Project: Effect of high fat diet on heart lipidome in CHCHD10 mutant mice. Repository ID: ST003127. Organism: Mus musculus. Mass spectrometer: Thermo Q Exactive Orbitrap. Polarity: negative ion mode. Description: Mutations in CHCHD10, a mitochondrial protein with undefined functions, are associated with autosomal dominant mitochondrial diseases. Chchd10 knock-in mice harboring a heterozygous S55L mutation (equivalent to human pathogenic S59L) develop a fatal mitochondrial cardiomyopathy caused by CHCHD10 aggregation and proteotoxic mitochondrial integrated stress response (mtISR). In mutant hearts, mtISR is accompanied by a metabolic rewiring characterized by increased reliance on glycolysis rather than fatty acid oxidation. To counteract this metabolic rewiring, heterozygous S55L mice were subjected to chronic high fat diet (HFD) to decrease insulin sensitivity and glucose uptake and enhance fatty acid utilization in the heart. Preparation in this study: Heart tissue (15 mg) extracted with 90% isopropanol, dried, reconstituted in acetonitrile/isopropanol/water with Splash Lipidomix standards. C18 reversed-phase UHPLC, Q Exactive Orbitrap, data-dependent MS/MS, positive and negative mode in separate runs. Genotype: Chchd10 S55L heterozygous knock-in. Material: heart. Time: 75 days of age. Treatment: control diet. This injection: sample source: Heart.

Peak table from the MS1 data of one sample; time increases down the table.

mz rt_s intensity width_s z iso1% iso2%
885.7076 1295 4.1e5 11 1 50 16
824.5804 1295 2.0e5 9 1 38 -
830.6745 1295 1.2e5 8 - - -
743.4482 1295 9.4e4 8 - - -
956.6569 1295 9.2e4 9 1 55 -
798.5643 1295 8.6e4 9 1 57 -
879.6450 1295 8.1e4 7 1 45 -
815.5543 1295 7.9e4 7 - - -
900.6563 1295 6.6e4 6 - - -
953.6961 1295 5.8e4 7 1 45 -
1218.8026 1295 5.6e4 22 - - -
892.5658 1295 5.4e4 8 - - -
494.1061 1295 4.4e4 12 - - -
781.4220 1295 4.4e4 5 - - -
878.6425 1295 4.4e4 12 - - -
905.6611 1296 8.3e4 11 1 66 -
622.5781 1296 6.6e4 7 - - -
745.4464 1296 5.6e4 5 - - -
779.4257 1296 4.9e4 5 - - -
845.6109 1296 4.5e4 15 - - -
618.5809 1298 2.1e5 11 1 45 -
938.6864 1298 2.0e5 11 1 66 22
763.5069 1298 8.7e4 9 - - -
720.3708 1298 8.2e4 9 - - -
902.6979 1298 6.9e4 14 1 50 -
865.6743 1298 6.0e4 9 - - -
874.7003 1299 2.6e5 9 1 51 -
1007.7328 1299 2.3e5 14 1 51 23
848.6953 1299 1.9e5 11 - - -
623.5746 1299 1.1e5 8 1 35 -
686.5771 1299 7.6e4 11 - - -
784.6219 1299 7.3e4 27 - - -
872.6391 1300 5.1e5 13 1 51 40
805.6696 1300 7.1e4 11 1 49 -
812.6164 1300 6.5e4 9 1 56 -
832.6467 1301 2.5e5 8 1 63 54
910.6610 1301 2.2e5 8 - - -
989.6506 1301 1.4e5 12 1 72 22
973.6724 1301 1.1e5 11 1 65 -
1011.6395 1301 9.7e4 12 - - -
1007.6221 1301 6.0e4 11 1 77 59
703.5661 1301 5.4e4 8 1 52 -
903.7166 1301 4.8e4 8 - - -
917.6509 1302 3.9e5 13 1 59 40
943.6528 1302 2.5e5 9 - - -
1012.6567 1302 2.5e5 14 1 65 18
749.5886 1302 2.3e5 8 1 71 -
911.6616 1302 2.2e5 9 1 39 -
934.6400 1302 1.8e5 14 1 58 40
1000.7708 1302 1.7e5 11 1 84 20
985.6377 1302 1.5e5 13 1 44 39
214.9257 1302 9.8e4 9 - - -
1147.7817 1302 9.8e4 9 1 57 -
1083.7655 1302 7.8e4 17 - - -
1057.6370 1302 7.7e4 9 1 64 34
796.6659 1302 6.2e4 9 - - -
1068.7564 1302 6.1e4 12 1 63 -
1153.8950 1302 4.2e4 9 1 67 -
758.6082 1303 4.9e5 8 1 47 14
1063.6554 1303 1.9e5 12 1 55 18
1004.6182 1303 1.2e5 12 1 68 -
1072.7594 1303 5.8e4 8 1 50 -
1072.6033 1303 5.8e4 11 1 57 -
1139.8765 1303 5.6e4 9 1 81 -
1125.8626 1303 5.4e4 12 - - -
1006.6381 1303 4.8e4 8 - - -
1562.3727 1303 4.8e4 6 - - -
907.6225 1303 4.8e4 13 - - -
961.6594 1305 2.9e5 14 1 49 18
1046.6305 1305 1.1e5 14 1 87 28
1029.6475 1305 9.8e4 14 1 47 -
1080.6425 1305 9.5e4 14 1 55 -
1002.6284 1305 8.9e4 14 1 58 -
1053.6266 1305 5.7e4 9 - - -
960.6428 1305 5.5e4 17 - - -
740.6434 1305 5.1e4 7 - - -
1028.6297 1305 4.4e4 12 - - -
914.6880 1306 4.1e5 10 1 64 25
982.6745 1306 5.1e4 8 1 56 -
1019.6182 1306 4.4e4 14 1 56 66
1097.6331 1306 4.2e4 8 1 52 -
832.6656 1307 8.6e4 23 - - -
1052.7701 1307 7.6e4 11 1 58 -
1057.7492 1308 1.1e5 11 1 89 -
894.6226 1308 5.5e4 20 1 57 -
931.6797 1308 5.0e4 12 1 74 -
807.4260 1308 4.4e4 7 1 49 -
710.6324 1309 3.0e5 11 1 50 12
826.6352 1309 2.8e5 8 1 51 -
727.6220 1309 2.8e5 11 1 50 14
700.6027 1309 1.1e5 11 - - -
872.6846 1309 9.0e4 10 - - -
640.5900 1312 2.9e5 8 1 39 9
657.5809 1312 2.1e5 8 1 42 -
765.6264 1312 7.4e4 13 1 57 -
791.6415 1312 5.0e4 14 1 58 -
701.6061 1313 2.0e5 12 1 48 12
774.6032 1313 1.2e5 8 1 45 -
868.6073 1313 6.2e4 10 1 56 -
800.6193 1314 5.8e5 10 1 51 12
850.6345 1314 5.1e5 7 1 49 14
684.6164 1314 1.9e5 12 1 47 11
721.6115 1314 1.8e5 8 1 49 -
771.6403 1314 1.3e5 10 1 57 -
885.5973 1314 6.3e4 10 1 52 -
918.6184 1314 5.5e4 7 - - -
935.6093 1314 4.7e4 7 - - -
704.6215 1315 1.9e5 11 1 57 14
984.7417 1315 9.7e4 14 1 55 -
720.5766 1315 9.1e4 10 1 49 -
674.5873 1315 6.7e4 11 1 47 39
606.5822 1315 5.4e4 7 1 39 -
694.5923 1317 5.3e4 8 - - -
902.6871 1318 1.6e5 10 1 48 -
862.7103 1319 3.6e5 10 1 24 5
746.5933 1319 2.5e5 8 1 56 13
632.5965 1319 1.4e5 10 1 51 -
792.5847 1319 9.5e4 8 1 73 -
983.7334 1319 8.2e4 17 - - -
992.6644 1319 8.1e4 7 1 69 -
879.7007 1319 6.9e4 10 - - -
757.4639 1319 5.7e4 12 1 78 85
930.6970 1319 5.3e4 10 - - -
851.6746 1319 5.2e4 8 - - -
795.4385 1319 4.2e4 11 1 50 -
924.6770 1320 4.1e5 7 1 56 21
705.5772 1321 4.0e5 6 1 40 -
751.5679 1321 2.5e5 7 1 54 15
810.6853 1321 9.9e4 7 1 56 -
914.6450 1321 7.1e4 7 1 62 56
717.7138 1321 5.7e4 21 1 54 -
1167.7840 1321 5.0e4 13 1 78 -
958.6883 1321 5.0e4 9 1 43 -
975.6757 1321 4.7e4 9 1 49 -
970.6680 1321 4.6e4 10 1 79 -
864.6841 1321 4.3e4 10 - - -
778.6689 1321 4.2e4 8 - - -
941.7014 1323 1.5e5 9 1 51 -
1120.7413 1323 6.3e4 14 - - -
1103.7519 1323 6.3e4 13 1 81 -
900.7084 1323 4.7e4 8 1 52 -
754.6574 1324 7.4e4 14 1 51 -
1123.7809 1326 3.1e5 9 1 66 -
1149.7965 1326 1.7e5 11 1 70 -
494.1062 1326 1.1e5 33 - - -
1094.7262 1326 1.0e5 11 1 67 -
1077.7360 1326 8.5e4 11 1 62 31
600.8966 1326 6.8e4 33 - - -
1121.7459 1326 4.5e4 10 - - -
496.1029 1326 4.3e4 22 - - -
865.6746 1326 4.3e4 15 1 66 -
634.8821 1327 2.8e5 15 1 44 37
633.8860 1327 1.4e5 30 - - -
492.1095 1327 1.1e5 31 - - -
1028.7699 1327 1.1e5 8 1 74 -
797.3838 1327 1.0e5 6 - - -
784.3862 1327 7.3e4 6 1 40 40
424.1780 1327 6.5e4 36 - - -
570.9021 1327 5.5e4 13 - - -
631.8907 1327 4.6e4 9 - - -
602.8923 1329 1.7e5 15 1 42 -
632.8872 1329 1.4e5 17 - - -
1193.7992 1329 1.3e5 21 1 69 28
782.3885 1329 8.5e4 7 - - -
1054.7860 1329 8.0e4 9 1 72 27
852.6474 1329 6.8e4 9 1 58 -
1059.7633 1329 5.5e4 33 - - -
873.6422 1329 4.6e4 19 - - -
791.5396 1330 1.5e5 15 - - -
396.1463 1330 9.4e4 37 - - -
972.8061 1330 9.3e4 11 1 92 -
393.1721 1330 7.0e4 40 - - -
407.1876 1330 5.4e4 76 - - -
243.8993 1330 4.5e4 29 - - -
771.4801 1331 2.5e5 9 1 55 64
807.4574 1331 1.9e5 7 1 45 83
814.6327 1331 1.6e5 8 1 58 -
958.7917 1331 1.2e5 8 1 62 -
833.7005 1331 1.1e5 13 1 55 -
410.1621 1331 9.5e4 36 - - -
601.8960 1331 8.3e4 32 - - -
379.1564 1331 7.4e4 40 - - -
696.6322 1331 6.2e4 6 - - -
781.5099 1331 5.3e4 7 1 68 48
846.6811 1331 5.2e4 11 - - -
787.5417 1331 4.7e4 15 - - -
944.7759 1331 4.4e4 17 - - -
822.4952 1331 4.3e4 8 - - -
806.5979 1332 2.2e5 14 1 55 17
1099.7798 1332 9.1e4 9 1 76 34
810.6395 1332 6.0e4 19 1 69 -
1330.2117 1332 5.6e4 5 1 54 -
671.5937 1332 5.4e4 7 - - -
859.5275 1332 4.4e4 13 - - -
916.7021 1333 5.1e5 9 1 63 21
1493.9491 1333 5.0e5 9 1 84 -
890.6869 1333 3.6e5 8 1 52 13
646.6115 1333 3.3e5 12 1 44 11
784.6230 1333 2.4e5 9 1 51 -
698.6310 1333 2.0e5 8 1 37 13
715.6203 1333 1.2e5 11 1 57 -
1515.9312 1333 8.4e4 8 1 93 -
745.6321 1333 8.1e4 17 1 45 -
735.6278 1333 8.1e4 6 - - -
907.6779 1333 7.8e4 11 1 60 -
654.6049 1333 7.2e4 7 1 54 -
709.5597 1333 7.1e4 14 - - -
728.6432 1333 6.8e4 12 - - -
688.6037 1333 5.8e4 11 1 60 -
824.4962 1333 5.5e4 12 - - -
986.8219 1333 5.3e4 11 1 79 -
780.5828 1334 1.7e5 9 1 58 -
745.4630 1334 1.6e5 7 1 36 69
758.6066 1334 1.3e5 8 1 72 -
1367.9019 1334 1.1e5 9 1 70 41
807.6835 1334 9.1e4 8 1 47 -
781.4403 1334 9.0e4 7 1 62 102
718.6388 1334 7.9e4 9 1 52 -
984.6911 1334 7.1e4 6 1 50 -
655.5625 1334 4.9e4 6 - - -
382.1308 1334 4.6e4 33 - - -
746.5145 1334 4.5e4 55 - - -
734.5923 1336 3.6e5 8 1 45 12
760.6079 1336 3.5e5 14 1 48 17
1565.9614 1336 3.4e5 128 1 64 31
620.5965 1336 3.4e5 7 1 40 15
1004.7701 1336 1.1e5 8 1 78 -
1125.7937 1336 1.1e5 26 1 81 -
933.6937 1336 9.6e4 9 1 62 -
1085.7802 1336 9.2e4 9 1 68 36
765.5219 1336 9.0e4 7 - - -
878.6621 1336 7.7e4 6 - - -
932.7769 1336 6.1e4 8 1 64 -
1417.9159 1336 5.0e4 18 1 99 -
624.5938 1336 4.9e4 8 - - -
676.6256 1336 4.8e4 9 - - -
870.7050 1337 1.2e5 9 1 67 -
650.6096 1337 9.1e4 8 - - -
748.4021 1337 6.2e4 7 - - -
955.7121 1337 5.4e4 8 - - -
1305.1994 1337 4.8e4 6 - - -
887.7246 1338 3.6e5 9 1 60 19
786.6348 1338 1.2e5 14 1 50 -
904.7126 1338 8.9e4 8 1 69 -
1030.7853 1338 7.5e4 13 1 81 -
248.9219 1338 7.2e4 49 - - -
1393.9179 1339 2.1e5 11 1 82 -
1569.9790 1340 6.3e4 11 1 106 -
714.6069 1340 5.1e4 8 - - -
1441.9144 1341 9.2e4 7 1 107 -
980.7703 1341 7.8e4 8 1 78 -
1541.9497 1341 7.4e4 7 1 87 -
1467.9301 1343 6.0e5 9 1 98 -
1491.9297 1343 1.6e5 7 1 81 -
1530.9248 1343 1.4e5 7 1 81 -
1552.9080 1343 1.1e5 7 1 92 63
1006.7857 1343 6.8e4 10 1 61 -
1061.7789 1343 4.7e4 26 1 80 -
738.6626 1344 7.2e4 11 1 60 -
789.7702 1344 5.2e4 14 1 59 -
1483.9060 1344 4.5e4 7 1 124 -
896.6373 1344 4.2e4 8 - - -
828.6496 1345 5.8e5 8 1 55 16
793.6566 1345 5.8e4 11 1 55 -
695.6386 1346 4.5e5 8 1 22 -
985.7482 1346 1.5e5 9 1 72 29
1580.9369 1346 1.4e5 9 1 100 57
1533.9256 1346 1.2e5 14 1 83 84
696.6043 1346 7.9e4 14 - - -
313.1649 1346 4.2e4 57 - - -
707.6389 1347 3.1e5 13 1 27 -
685.6116 1347 2.4e5 7 1 37 11
723.6260 1347 2.0e5 12 1 51 -
340.2032 1347 1.2e5 58 - - -
747.4798 1347 1.1e5 7 2 92 -
1585.9350 1347 1.1e5 7 1 102 47
1195.8138 1347 6.4e4 9 1 68 -
374.2450 1347 4.9e4 9 - - -
373.9946 1347 4.7e4 9 2 41 -
297.1532 1349 2.7e5 364 - - -
658.5926 1349 5.7e4 6 1 42 -
712.6475 1350 3.3e5 8 1 61 17
946.7903 1350 1.5e5 6 1 54 28
729.6363 1350 1.3e5 8 1 43 -
960.8054 1350 1.2e5 7 1 63 26
974.8220 1350 9.1e4 6 1 51 -
377.2730 1350 8.7e4 108 - - -
242.1762 1350 6.4e4 22 - - -
1102.7995 1350 5.9e4 6 - - -
702.6176 1350 5.7e4 6 - - -
1101.7955 1350 5.0e4 7 - - -
327.1802 1350 4.7e4 40 - - -
1545.9761 1351 4.9e5 8 1 99 58
1493.9445 1351 4.5e5 6 1 102 -
1369.9179 1351 2.2e5 9 1 92 42
634.6120 1351 2.2e5 8 1 49 -
748.6074 1351 1.6e5 6 1 53 -
1433.9494 1351 1.5e5 14 1 87 -
1417.9152 1351 9.7e4 5 1 114 -
794.5959 1351 7.7e4 6 - - -
1063.7933 1351 4.9e4 11 1 72 78
1443.9315 1352 5.4e5 6 1 87 -
759.7594 1352 1.3e5 11 - - -
1056.8008 1352 1.1e5 7 1 76 31
309.1706 1352 7.4e4 24 - - -
1556.9320 1352 6.6e4 5 1 60 -
875.8437 1352 4.6e4 16 - - -
1127.8077 1353 9.8e4 9 1 65 -
779.5981 1354 2.2e5 8 1 63 25
1532.9350 1354 1.2e5 15 - - -
294.1789 1354 9.8e4 16 - - -
664.6251 1354 9.0e4 7 - - -
1546.8781 1354 7.9e4 14 1 112 -
735.4790 1354 7.5e4 10 2 115 -
1548.9959 1356 1.5e5 12 - - -
760.7628 1356 8.4e4 16 - - -
474.2854 1356 8.1e4 9 - - -
665.6202 1357 3.9e5 7 - - -
362.2450 1357 3.7e5 9 - - -
1485.9069 1357 1.8e5 12 1 77 -
1449.7258 1357 1.3e5 9 - - -
1432.9372 1357 1.0e5 9 - - -
362.1189 1357 1.0e5 9 - - -
362.3700 1357 6.2e4 6 - - -
1105.1900 1358 4.1e5 6 2 105 -
361.9941 1358 3.9e5 9 - - -
1447.7202 1358 3.4e5 9 2 89 -
1448.2596 1358 1.8e5 10 - - -
1447.6673 1358 1.7e5 5 - - -
710.4709 1358 1.3e5 6 - - -
1447.5582 1358 9.6e4 6 - - -
361.8723 1358 7.0e4 6 - - -
748.4858 1359 1.1e5 10 2 83 -
849.4683 1359 1.0e5 9 - - -
1032.8022 1359 8.2e4 5 1 74 -
736.4864 1360 2.4e5 9 2 99 -
696.9921 1360 8.7e4 32 - - -
1537.9266 1360 5.8e4 14 - - -
1429.9566 1360 5.6e4 12 - - -
695.4657 1360 5.3e4 10 - - -
682.6354 1363 3.8e5 8 1 48 14
1409.9523 1363 1.4e5 12 1 78 -
918.7154 1363 6.2e4 7 - - -
368.7485 1363 5.2e4 8 - - -
207.1384 1363 4.8e4 7 - - -
720.6510 1364 1.4e5 14 1 59 -
1476.1752 1364 8.9e4 7 - - -
726.6615 1364 8.1e4 7 - - -
831.8168 1364 8.0e4 12 - - -
1511.9326 1364 7.7e4 5 - - -
368.4977 1364 7.3e4 8 2 60 -
756.6715 1364 6.0e4 6 - - -
1542.8927 1364 5.5e4 12 - - -
297.2430 1364 5.5e4 6 - - -
277.1440 1364 5.2e4 13 - - -
694.9948 1365 5.9e5 316 - - -
684.6066 1365 4.8e5 7 1 51 31
1039.7943 1365 4.7e5 8 1 89 37
648.6265 1365 2.7e5 7 1 50 -
762.6218 1365 8.3e4 5 1 48 -
1154.8255 1365 8.0e4 7 - - -
960.8048 1365 7.3e4 5 - - -
1008.8013 1365 5.8e4 5 - - -
454.2896 1365 5.5e4 13 - - -
582.5295 1365 4.6e4 36 - - -
461.2936 1365 4.4e4 26 - - -
1461.9807 1366 2.8e5 8 1 106 -
1371.9311 1366 2.7e5 8 1 73 -
1013.7784 1366 2.2e5 8 1 55 27
678.6405 1366 1.8e5 9 1 50 -
689.0051 1366 1.6e5 117 - - -
652.6247 1366 1.4e5 7 1 59 -
1550.0005 1366 1.2e5 22 1 62 -
407.2815 1366 8.5e4 69 - - -
776.4327 1366 8.0e4 5 - - -
309.1704 1366 7.4e4 19 - - -
1493.9356 1366 5.6e4 7 - - -
749.9954 1366 5.5e4 10 - - -
822.5661 1366 4.6e4 7 - - -
1400.9567 1367 3.3e5 7 1 23 -
632.9372 1367 8.0e4 10 - - -
707.0490 1367 6.4e4 9 - - -
505.3320 1367 5.8e4 15 - - -
832.8207 1367 4.9e4 9 - - -
460.3304 1367 4.2e4 13 - - -
1534.9428 1368 7.7e4 18 1 103 -
775.5562 1368 5.7e4 19 - - -
523.3306 1368 5.1e4 25 - - -
1367.9759 1368 4.8e4 12 - - -
293.1759 1370 5.0e5 156 - - -
1451.7990 1370 3.2e5 22 - - -
362.4979 1370 2.9e5 10 - - -
1451.8336 1370 2.9e5 8 - - -
1449.7353 1370 2.8e5 8 2 90 -
362.7489 1370 2.6e5 10 - - -
1266.9854 1370 1.8e5 293 - - -
1488.9315 1370 9.6e4 10 - - -
1451.7432 1370 9.5e4 9 - - -
1448.5661 1370 8.8e4 12 1 117 -
821.5641 1370 8.0e4 15 - - -
